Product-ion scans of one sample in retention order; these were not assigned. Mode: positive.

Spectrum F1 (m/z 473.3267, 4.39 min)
(473.3217 46%) (424.1562 6%)
(416.3521 7%) (415.3446 32%)
(414.3355 100%) (403.0545 6%)
(397.3223 11%) (396.3264 11%)
(386.3081 8%) (385.3049 25%)
(339.2299 6%) (338.2330 7%)
(274.2203 18%) (273.2220 74%)
(272.9933 6%) (255.2125 18%)
(219.0307 6%) (209.9015 7%)
(188.1516 6%) (174.9819 6%)
(161.1339 16%) (161.0676 6%)
(149.0951 10%) (148.1079 6%)
(147.1207 8%) (119.0864 7%)
(93.0686 8%) (81.0719 6%)

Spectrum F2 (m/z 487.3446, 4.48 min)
(472.3445 19%) (431.3327 5%)
(430.3325 100%) (412.3212 33%)
(383.2932 35%) (273.2213 43%)
(255.2114 39%) (178.1201 6%)
(173.1348 5%) (165.0928 9%)
(161.1330 5%) (161.0965 8%)
(147.1185 6%) (121.0644 5%)

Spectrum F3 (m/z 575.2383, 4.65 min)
(573.3948 8%) (495.0975 7%)
(490.1134 6%) (452.1587 9%)
(451.1582 26%) (450.1580 100%)
(434.9509 7%) (355.2080 7%)
(340.2232 7%) (339.2217 10%)
(339.1017 7%) (338.2039 6%)
(337.2086 9%) (331.1536 6%)
(330.1018 73%) (328.0338 7%)
(315.9451 7%) (304.1117 9%)
(302.1046 7%) (293.1677 9%)
(258.1473 7%) (242.0558 8%)
(220.0956 7%) (201.0592 7%)
(197.0783 8%) (180.0994 6%)
(168.0776 7%) (123.0786 8%)

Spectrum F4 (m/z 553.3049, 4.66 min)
(553.3001 100%) (551.3917 6%)
(535.2451 6%) (515.3026 6%)
(437.1073 6%) (428.1986 6%)
(426.2606 6%) (418.9580 6%)
(369.9724 7%) (357.2774 14%)
(347.1421 6%) (311.0040 6%)
(284.9035 6%) (275.2000 6%)
(265.1226 6%) (241.0471 6%)
(240.0595 6%) (234.1283 7%)
(203.1807 6%) (199.1097 6%)
(188.0469 6%) (187.1486 6%)
(181.1173 6%) (180.1063 6%)
(159.0638 6%) (152.0977 6%)
(138.0550 6%) (137.0633 6%)

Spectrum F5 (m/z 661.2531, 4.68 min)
(661.2491 25%) (622.2350 9%)
(622.0245 8%) (621.2365 23%)
(620.2433 44%) (619.2364 100%)
(619.1804 7%) (618.2396 9%)
(602.0282 18%) (588.2324 7%)
(587.2029 10%) (560.2161 16%)
(559.2238 27%) (420.0968 6%)
(405.0839 7%) (351.2124 6%)
(341.1905 10%) (327.1540 7%)
(327.0863 6%) (309.0716 7%)
(267.1153 6%) (238.0860 6%)
(223.9643 6%) (211.0459 6%)
(201.0625 6%) (189.1694 6%)
(155.0675 6%) (147.1181 9%)

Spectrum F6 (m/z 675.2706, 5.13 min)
(675.2645 100%) (663.2388 1%)
(662.2396 6%) (662.1799 1%)
(661.2436 7%) (660.2399 15%)
(657.2567 1%) (646.2247 2%)
(645.2491 4%) (644.2401 5%)
(643.2429 4%) (618.2401 1%)
(617.2247 2%) (616.2170 1%)
(574.2017 2%) (573.2051 3%)
(560.2417 1%) (557.2190 1%)
(557.1815 1%) (556.1954 2%)
(555.1893 5%) (529.2099 1%)
(515.1839 1%) (511.1933 1%)
(498.1832 1%) (497.1840 1%)
(495.1758 1%) (485.1796 1%)

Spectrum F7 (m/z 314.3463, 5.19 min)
(314.3447 100%) (268.2046 6%)
(259.1282 5%) (254.2492 5%)
(246.1317 6%) (242.1922 6%)
(227.8858 5%) (221.9299 5%)
(201.0520 5%) (186.2233 23%)
(174.1861 8%) (172.1138 8%)
(155.0804 5%) (133.0721 8%)
(132.9332 5%) (131.9722 5%)
(129.0692 6%) (124.9667 6%)
(120.0851 5%) (105.0359 6%)

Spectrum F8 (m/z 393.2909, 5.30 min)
(377.2628 29%) (376.2616 100%)
(376.2115 11%) (349.2137 6%)
(346.2504 6%) (313.2058 10%)
(303.1884 7%) (302.1845 39%)
(302.1386 7%) (294.0776 6%)
(293.1947 8%) (292.1956 16%)
(285.0988 6%) (279.9395 6%)
(275.1781 7%) (261.1749 10%)
(245.0381 7%) (218.1353 7%)
(213.1633 6%) (210.1113 12%)
(209.1307 22%) (208.1457 11%)
(206.9212 6%) (161.0874 7%)
(154.9895 8%) (149.0973 6%)
(135.0796 7%) (121.1049 7%)

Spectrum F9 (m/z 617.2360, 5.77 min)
(617.2303 100%) (599.2265 6%)
(558.0186 2%) (557.2530 2%)
(557.2037 6%) (540.0059 9%)
(489.1909 3%) (391.2162 5%)
(375.0282 7%) (358.2070 3%)
(357.0155 5%) (339.0036 3%)
(336.1900 3%) (335.1885 19%)
(318.1810 6%) (317.1790 26%)
(301.9960 3%) (300.9910 35%)
(284.9793 3%) (283.9794 3%)
(282.9787 29%) (264.9695 21%)
(240.9696 3%) (222.9569 3%)
(219.0153 3%) (201.0063 7%)
(182.9984 6%) (161.0100 6%)

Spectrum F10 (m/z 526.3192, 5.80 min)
(373.2748 13%) (355.2621 34%)
(338.2616 6%) (337.2498 25%)
(327.2682 6%) (320.2464 5%)
(319.2411 15%) (310.2590 36%)
(309.2579 100%) (273.1877 5%)
(259.1724 6%) (255.1768 5%)
(245.1592 6%) (241.1917 5%)
(229.1581 5%) (227.1775 8%)
(227.1438 6%) (215.1799 10%)
(213.1646 15%) (201.1631 13%)
(199.1502 20%) (197.1345 5%)
(187.1487 6%) (185.1342 6%)
(161.1332 10%) (159.1155 6%)
(149.1332 12%) (145.1016 31%)

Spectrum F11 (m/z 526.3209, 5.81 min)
(373.2752 7%) (356.2663 7%)
(355.2647 45%) (338.2555 5%)
(337.2516 18%) (319.2427 10%)
(310.2610 16%) (309.2578 100%)
(259.1695 6%) (245.1557 9%)
(229.1598 5%) (227.1796 13%)
(227.1436 8%) (215.1815 10%)
(213.1640 12%) (201.1623 14%)
(200.1510 6%) (199.1475 17%)
(187.1484 6%) (185.1308 5%)
(163.1515 5%) (161.1348 7%)
(159.1183 10%) (149.1346 12%)
(147.1166 7%) (146.1046 5%)
(145.1021 29%) (107.0855 5%)

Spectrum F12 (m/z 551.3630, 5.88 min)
(525.3497 5%) (426.2814 13%)
(382.1916 4%) (329.0458 4%)
(302.8477 4%) (301.1927 8%)
(300.1837 6%) (297.2038 4%)
(273.1653 4%) (260.1825 10%)
(259.1795 49%) (252.1465 4%)
(208.0811 5%) (181.1070 12%)
(180.1021 100%) (165.0963 4%)
(164.1081 4%) (137.1138 8%)
(136.1128 62%) (136.0090 4%)
(127.0893 4%) (124.0781 4%)
(121.0924 4%) (105.0754 4%)

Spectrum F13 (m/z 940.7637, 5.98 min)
(724.3701 5%) (720.3748 6%)
(646.3497 6%) (500.6705 5%)
(499.2861 8%) (479.1711 6%)
(429.2254 5%) (428.2475 5%)
(387.1953 5%) (371.1559 5%)
(355.1831 6%) (345.1068 5%)
(343.1299 5%) (316.1461 7%)
(311.1672 6%) (299.2464 7%)
(298.1411 8%) (242.1876 10%)
(215.1371 6%) (213.1166 5%)
(209.0936 18%) (203.0970 5%)
(200.1393 6%) (188.1098 13%)
(187.1076 100%) (181.1101 8%)
(136.0807 7%) (129.1027 22%)

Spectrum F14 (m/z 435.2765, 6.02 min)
(435.2711 100%) (433.2519 6%)
(383.3325 9%) (375.2526 13%)
(357.2386 15%) (336.2977 8%)
(333.2428 10%) (309.1384 6%)
(295.2479 6%) (285.2604 6%)
(275.2277 6%) (273.2191 8%)
(266.9075 6%) (255.2084 11%)
(241.1958 7%) (222.0997 6%)
(201.0211 6%) (185.1298 9%)
(173.1345 6%) (161.1312 6%)
(147.1202 6%) (147.0484 6%)
(144.0914 6%) (135.1173 13%)
(133.1019 6%) (122.0762 7%)
(107.0849 6%) (95.0838 8%)

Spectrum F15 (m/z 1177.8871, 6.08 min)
(785.5914 6%) (375.2885 13%)
(358.2813 24%) (357.2784 100%)
(339.2678 6%)

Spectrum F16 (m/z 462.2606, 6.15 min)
(421.2316 6%) (420.2228 10%)
(419.3680 8%) (419.2149 100%)
(413.2358 7%) (401.2053 18%)
(383.0927 6%) (343.1200 6%)
(339.2471 12%) (315.1705 7%)
(300.2557 10%) (299.2584 37%)
(255.0685 7%) (254.9768 8%)
(251.0285 15%) (233.1105 6%)
(195.0074 19%) (190.9602 8%)
(189.0954 6%) (179.1774 7%)
(176.9897 23%) (170.1155 6%)
(168.9910 7%) (165.0908 7%)
(147.0598 6%) (138.0883 6%)
(120.9642 7%) (119.0827 7%)

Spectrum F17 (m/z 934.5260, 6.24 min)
(712.3893 10%) (686.4030 7%)
(685.3401 9%) (614.2995 12%)
(613.3125 14%) (607.2694 13%)
(501.2173 11%) (500.2170 22%)
(499.2839 20%) (483.2868 9%)
(472.2147 9%) (453.2488 8%)
(432.2977 8%) (388.1398 9%)
(387.1352 23%) (368.0881 7%)
(359.1408 10%) (351.1837 8%)
(290.0826 13%) (211.1383 9%)
(211.0632 7%) (209.0921 18%)
(203.1352 10%) (188.1110 14%)
(187.1065 100%) (156.0692 7%)
(129.1012 17%) (120.0512 8%)

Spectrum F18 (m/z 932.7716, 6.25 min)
(825.4801 7%) (780.3104 7%)
(613.2883 11%) (589.2030 7%)
(535.2946 6%) (513.2891 7%)
(500.2150 23%) (499.2828 8%)
(494.3150 8%) (473.1996 6%)
(472.2222 8%) (435.2137 7%)
(387.1338 10%) (359.1057 6%)
(343.1709 7%) (343.1502 7%)
(303.0474 7%) (298.1426 7%)
(290.0775 10%) (242.1864 8%)
(241.1038 7%) (188.1124 9%)
(187.1064 100%) (181.0987 16%)
(175.1503 6%) (138.0561 7%)
(129.1003 18%) (86.0946 7%)

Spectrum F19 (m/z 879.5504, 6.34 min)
(877.3745 6%) (720.2717 5%)
(622.0395 6%) (468.1155 5%)
(442.2740 6%) (441.2819 6%)
(440.2762 46%) (432.2445 5%)
(422.2610 13%) (393.2556 10%)
(389.1442 9%) (380.2281 5%)
(379.2223 7%) (374.1741 5%)
(301.2701 7%) (300.2574 24%)
(300.2235 5%) (299.2575 100%)
(275.9918 6%) (268.2622 9%)
(224.1083 5%) (201.1259 8%)
(159.1215 5%) (155.0128 6%)
(149.1291 6%) (136.0746 8%)
(120.0846 7%) (105.0692 6%)

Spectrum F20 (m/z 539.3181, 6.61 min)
(502.3243 8%) (484.2504 7%)
(483.2469 100%) (473.1956 9%)
(337.2731 21%) (337.2049 7%)
(184.0714 7%) (146.9806 17%)
(104.1068 40%)

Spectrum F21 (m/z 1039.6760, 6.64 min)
(1039.6620 7%) (542.3185 4%)
(522.3428 6%) (521.3408 31%)
(520.3379 100%) (502.3257 6%)
(184.0729 30%) (104.1076 13%)

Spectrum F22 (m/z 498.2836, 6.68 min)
(337.2078 4%) (326.2690 18%)
(325.2745 5%) (314.2804 21%)
(313.2741 100%) (280.2619 8%)
(257.2399 5%) (198.9739 8%)
(184.0729 23%) (173.0215 20%)
(155.0077 13%) (145.1006 4%)
(143.0844 4%) (138.0573 5%)
(123.0419 5%) (106.0506 5%)
(98.9830 7%) (95.0871 7%)
(88.0376 6%)

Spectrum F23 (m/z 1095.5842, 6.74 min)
(541.2894 9%) (540.2896 27%)
(539.2868 100%) (538.3013 5%)
(537.3002 20%) (313.2733 10%)
(240.2383 4%) (239.2361 24%)
(191.0013 7%)

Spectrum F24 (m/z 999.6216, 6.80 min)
(482.2994 16%) (481.2937 33%)
(471.3133 16%) (465.2956 14%)
(456.3206 15%) (455.3146 25%)
(453.3003 26%) (451.2834 16%)
(439.3188 17%) (438.3053 38%)
(437.3028 100%) (435.2844 24%)
(419.2939 19%) (409.3036 16%)
(393.3171 14%) (391.2968 30%)
(235.1318 65%) (221.1505 16%)
(203.1790 27%) (203.1421 14%)
(201.1642 36%) (191.1795 23%)
(191.1425 18%) (189.1638 19%)
(188.1494 14%) (187.1466 33%)
(185.1323 15%) (173.1335 18%)

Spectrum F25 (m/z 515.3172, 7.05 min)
(479.3283 5%) (478.3243 17%)
(460.2478 5%) (459.2458 100%)
(449.1961 6%) (313.2736 35%)
(216.9772 7%) (184.0744 8%)
(146.9805 25%) (124.9986 4%)
(104.1071 43%)

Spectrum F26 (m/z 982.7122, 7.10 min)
(520.3244 5%) (519.3210 25%)
(518.3195 100%) (497.3412 13%)
(496.3372 40%) (460.2491 10%)
(459.2471 38%) (184.0734 17%)
(104.1066 27%)

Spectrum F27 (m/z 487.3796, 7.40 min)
(487.3727 100%) (485.3083 6%)
(473.1965 10%) (469.1997 6%)
(455.1753 11%) (419.1714 6%)
(401.1896 6%) (356.2919 6%)
(339.1702 5%) (338.2090 7%)
(337.2055 21%) (326.9252 6%)
(319.1850 8%) (275.1824 6%)
(269.0351 6%) (251.8517 7%)
(251.0331 7%) (246.9884 8%)
(227.9917 6%) (225.1622 6%)
(204.9821 25%) (189.0399 8%)
(187.1421 7%) (186.9689 7%)
(151.1512 6%) (150.9456 8%)
(136.9243 6%) (104.1085 9%)

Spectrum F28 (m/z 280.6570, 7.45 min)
(246.9953 4%) (244.0224 6%)
(228.9787 20%) (219.0569 5%)
(216.9780 39%) (210.9689 17%)
(208.0018 5%) (198.9657 22%)
(192.9558 9%) (190.9622 21%)
(189.9560 5%) (185.0725 5%)
(184.0722 100%) (180.9593 12%)
(172.9506 16%) (166.0595 6%)
(163.9774 5%) (163.0146 7%)
(162.9467 13%) (154.9395 13%)
(136.9304 28%) (130.9994 12%)
(124.9997 21%) (112.9910 11%)
(105.1117 7%) (104.1072 38%)
(102.9236 4%) (86.0976 8%)

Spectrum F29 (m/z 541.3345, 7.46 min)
(504.3429 13%) (504.2786 4%)
(486.2634 8%) (485.2615 100%)
(475.2094 11%) (379.3116 4%)
(339.2862 29%) (339.2178 5%)
(240.0993 5%) (184.0721 14%)
(146.9817 24%) (144.0811 13%)
(105.1110 4%) (104.1078 56%)
(86.0972 6%)

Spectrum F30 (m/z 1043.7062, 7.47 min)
(544.3369 4%) (524.3621 5%)
(523.3555 27%) (522.3519 100%)
(504.3438 6%) (184.0727 28%)
(104.1062 13%)

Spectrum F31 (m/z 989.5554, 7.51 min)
(596.2788 5%) (595.2678 10%)
(594.2637 29%) (593.2605 100%)
(555.2736 4%) (544.3243 6%)
(522.3586 6%) (435.2386 4%)
(420.2790 13%) (419.2741 58%)
(419.2234 6%) (410.2083 5%)
(341.3096 4%) (340.2896 4%)
(339.2867 4%) (335.2524 5%)
(311.2550 4%) (308.1265 6%)
(184.0682 9%) (155.0665 4%)
(104.1058 5%)

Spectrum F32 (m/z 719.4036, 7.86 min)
(717.3736 100%) (650.7158 6%)
(539.3787 6%) (519.2925 11%)
(493.2751 7%) (492.2491 12%)
(491.2612 21%) (486.2560 6%)
(469.1911 10%) (467.1878 14%)
(442.1762 6%) (441.1735 10%)
(440.2130 6%) (391.1292 8%)
(337.2721 6%) (334.2418 6%)
(333.2366 7%) (307.2264 9%)
(285.0101 6%) (261.2165 6%)
(251.1219 10%) (249.1105 14%)
(227.1735 6%) (203.1772 6%)
(171.1137 8%) (165.1236 6%)
(145.1021 6%) (131.0893 6%)

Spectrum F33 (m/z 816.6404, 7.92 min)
(816.6298 100%) (798.6022 8%)
(692.0845 5%) (673.5266 7%)
(640.4570 5%) (552.5430 5%)
(519.1989 5%) (446.0393 5%)
(438.2162 5%) (425.2858 5%)
(419.2646 7%) (417.2573 5%)
(416.1991 5%) (401.2953 5%)
(381.1233 5%) (263.2585 6%)
(257.1374 5%) (255.2087 34%)
(240.2398 6%) (239.2366 10%)
(227.1848 5%) (207.0910 5%)
(161.1339 6%) (155.0721 5%)
(147.1158 5%) (134.1040 6%)
(123.1166 6%) (114.0959 8%)

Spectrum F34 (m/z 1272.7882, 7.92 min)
(1197.3434 42%) (907.1664 35%)
(823.8721 32%) (817.6446 42%)
(816.6355 47%) (534.1495 30%)
(518.3161 36%) (417.3807 50%)
(416.3526 100%) (403.2430 29%)
(403.1933 38%) (401.2838 89%)
(401.2378 35%) (398.3410 88%)
(383.2841 65%) (383.1580 30%)
(293.1537 36%) (273.2287 53%)
(256.2196 33%) (239.2354 41%)
(213.1065 32%) (199.0842 29%)
(187.0896 37%) (163.0575 43%)
(155.0726 73%) (133.0852 30%)
(127.0785 31%) (127.0364 35%)

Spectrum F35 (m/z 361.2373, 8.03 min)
(359.2421 7%) (345.2090 7%)
(340.2173 5%) (339.2198 7%)
(327.6524 6%) (297.0642 6%)
(294.1516 6%) (292.8448 6%)
(287.1820 6%) (279.1490 6%)
(276.1563 15%) (275.1522 100%)
(275.1109 11%) (271.0904 5%)
(269.1782 6%) (257.1441 20%)
(241.1487 6%) (241.1053 6%)
(239.1326 8%) (195.0782 6%)
(190.0273 7%) (184.0768 6%)
(179.0588 7%) (175.1434 8%)
(147.1173 7%) (127.0777 5%)
(122.1061 5%) (109.1044 10%)

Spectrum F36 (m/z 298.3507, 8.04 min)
(279.2407 16%) (278.2404 19%)
(276.1591 23%) (275.1527 52%)
(273.0581 15%) (259.3057 13%)
(257.1535 20%) (250.2445 18%)
(218.2247 12%) (210.9272 14%)
(205.9202 15%) (187.2265 29%)
(187.0671 15%) (186.2230 63%)
(184.2013 16%) (174.9877 16%)
(171.8347 14%) (159.1961 28%)
(158.1886 100%) (158.0982 13%)
(157.1831 15%) (147.1193 15%)
(142.9994 17%) (122.0629 14%)
(110.0594 14%) (93.0662 14%)
(91.0575 14%) (88.0403 14%)

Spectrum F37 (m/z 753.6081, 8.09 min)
(360.2969 25%) (359.2920 100%)
(342.2856 4%) (341.2818 18%)
(323.2701 13%) (277.2139 5%)
(263.1996 7%) (249.1841 9%)
(245.2239 6%) (235.1679 6%)
(223.1703 5%) (209.1530 9%)
(205.1569 4%) (203.1772 5%)
(195.1381 12%) (181.1213 6%)
(177.1627 7%) (163.1467 7%)
(149.1318 11%) (135.1168 7%)

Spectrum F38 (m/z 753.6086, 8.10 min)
(361.2985 5%) (360.2957 28%)
(359.2919 100%) (342.2853 5%)
(341.2823 19%) (323.2720 13%)
(277.2146 4%) (263.1993 9%)
(249.1830 10%) (245.2246 5%)
(235.1680 5%) (223.1684 5%)
(217.1941 4%) (209.1519 9%)
(205.1587 4%) (195.1370 13%)
(191.1788 4%) (189.1613 4%)
(181.1222 5%) (177.1626 9%)
(163.1469 9%) (149.1321 12%)
(135.1158 8%)

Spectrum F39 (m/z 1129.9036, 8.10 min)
(360.2952 25%) (359.2919 100%)
(341.2818 15%) (323.2718 5%)

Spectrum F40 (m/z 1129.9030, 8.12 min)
(360.2953 24%) (359.2919 100%)
(341.2813 15%) (323.2714 6%)

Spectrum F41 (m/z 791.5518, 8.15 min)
(474.2874 5%) (453.2790 5%)
(452.2731 29%) (451.2714 100%)
(434.2625 9%) (433.2590 47%)
(431.3143 11%) (416.2534 12%)
(415.2501 22%) (399.2802 12%)
(359.2865 5%)

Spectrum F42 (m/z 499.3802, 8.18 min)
(497.3587 67%) (470.3510 38%)
(469.3635 100%) (451.2765 59%)
(433.2617 88%) (428.1240 23%)
(415.2469 37%) (391.2816 21%)
(375.2216 25%) (347.0933 24%)
(337.1994 24%) (291.0182 23%)
(289.7564 25%) (281.2217 30%)
(236.1470 46%) (227.1229 22%)
(227.0903 25%) (196.1374 22%)
(194.0858 24%) (190.9587 35%)
(185.0953 21%) (184.0746 30%)
(181.0540 24%) (170.0810 24%)
(155.0093 27%) (114.0222 21%)
(98.9861 62%) (86.0984 29%)

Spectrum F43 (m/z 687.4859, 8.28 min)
(392.2462 27%) (391.2433 100%)
(351.1634 4%) (331.2238 4%)
(320.2242 7%) (319.2242 45%)
(203.0188 4%)

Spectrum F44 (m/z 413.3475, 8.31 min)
(343.1909 4%) (301.2045 6%)
(231.1638 4%) (220.1362 4%)
(205.1250 13%) (203.1023 5%)
(193.1205 5%) (192.1087 9%)
(191.1057 35%) (189.0889 6%)
(184.0678 6%) (177.0891 15%)
(163.1134 9%) (152.0775 10%)
(151.0755 100%) (130.0809 5%)
(109.1035 5%) (95.0862 6%)

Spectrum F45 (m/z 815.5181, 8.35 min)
(782.5233 42%) (755.5321 35%)
(732.3785 35%) (729.3902 35%)
(597.1859 50%) (553.5361 44%)
(552.5334 81%) (551.6801 37%)
(523.3020 37%) (506.2725 35%)
(482.1605 36%) (477.0597 35%)
(467.2070 36%) (447.2511 100%)
(440.1963 44%) (407.1996 42%)
(383.2122 49%) (351.2088 36%)
(347.1989 35%) (319.2017 40%)
(317.2009 38%) (279.1430 36%)
(237.9698 43%) (237.0267 35%)
(235.1900 50%) (184.0694 45%)
(163.1124 37%) (132.0785 38%)

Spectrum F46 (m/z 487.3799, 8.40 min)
(485.3521 14%) (485.2970 10%)
(484.3433 8%) (470.2071 12%)
(449.2601 39%) (448.2577 7%)
(447.2177 11%) (433.2684 7%)
(431.2448 29%) (413.2330 16%)
(410.1867 8%) (370.2079 6%)
(343.3182 8%) (340.1060 7%)
(326.0935 7%) (264.8105 7%)
(251.0704 8%) (250.0718 100%)
(234.0745 9%) (232.0615 42%)
(198.1308 7%) (189.1626 7%)
(167.0533 11%) (164.0353 10%)
(155.0905 8%) (146.0210 10%)
(123.0396 7%) (84.0808 7%)

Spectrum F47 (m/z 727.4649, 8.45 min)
(727.4542 100%) (622.0270 2%)
(546.3782 2%) (545.3701 2%)
(467.3664 3%) (427.2639 2%)
(395.1973 2%) (389.2899 2%)
(369.1821 3%) (338.2779 2%)
(336.2603 3%) (335.2558 12%)
(286.1715 2%) (285.1625 5%)
(280.2220 2%) (268.0934 2%)
(267.1630 2%) (261.2210 3%)
(229.0728 2%) (219.0332 2%)
(211.1373 7%) (193.1175 6%)
(184.0743 5%) (183.1412 2%)
(149.0947 2%) (135.1188 2%)
(121.0956 2%) (81.0355 2%)

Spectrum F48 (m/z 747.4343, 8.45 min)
(747.4255 100%) (744.4429 5%)
(743.4351 4%) (525.3621 2%)
(520.2942 7%) (519.2908 18%)
(471.2099 2%) (470.2124 4%)
(469.1963 7%) (451.2731 2%)
(411.2454 3%) (410.2473 4%)
(410.2079 3%) (377.2186 2%)
(357.2724 7%) (339.2585 3%)
(285.1702 2%) (285.0954 4%)
(261.1186 2%) (251.1248 4%)
(247.1550 3%) (229.0353 2%)
(207.1390 2%) (193.1228 2%)
(184.0794 2%) (161.1256 3%)
(147.1162 2%) (135.1082 2%)

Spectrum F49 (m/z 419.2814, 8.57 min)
(401.2810 11%) (357.2267 18%)
(339.2211 36%) (321.2083 11%)
(317.2396 16%) (293.1363 29%)
(288.1566 10%) (278.1404 16%)
(274.1414 10%) (265.2498 9%)
(250.1007 13%) (246.1129 17%)
(236.0928 15%) (234.1156 10%)
(233.0862 13%) (232.0993 18%)
(218.0806 24%) (180.0251 10%)
(155.0710 10%) (154.0477 12%)
(152.0331 50%) (138.0423 13%)
(137.0420 16%) (136.0377 100%)
(118.0872 11%) (112.0216 9%)
(109.0994 14%) (107.0852 12%)

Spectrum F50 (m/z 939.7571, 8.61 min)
(641.4875 8%) (640.4846 39%)
(639.4810 100%) (375.2389 12%)
(358.2332 9%) (357.2283 48%)
(339.2184 15%)

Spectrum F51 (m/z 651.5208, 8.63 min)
(352.2521 21%) (351.2478 100%)
(323.2540 11%)

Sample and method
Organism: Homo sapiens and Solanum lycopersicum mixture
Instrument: maXis
This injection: serum percent: 20; material: mixture of human serum (NIST SRM 1950), human fecal extracts and tomato seedling extract; extract: 70/30 methanol/water, SPE Oasis HLB
Study: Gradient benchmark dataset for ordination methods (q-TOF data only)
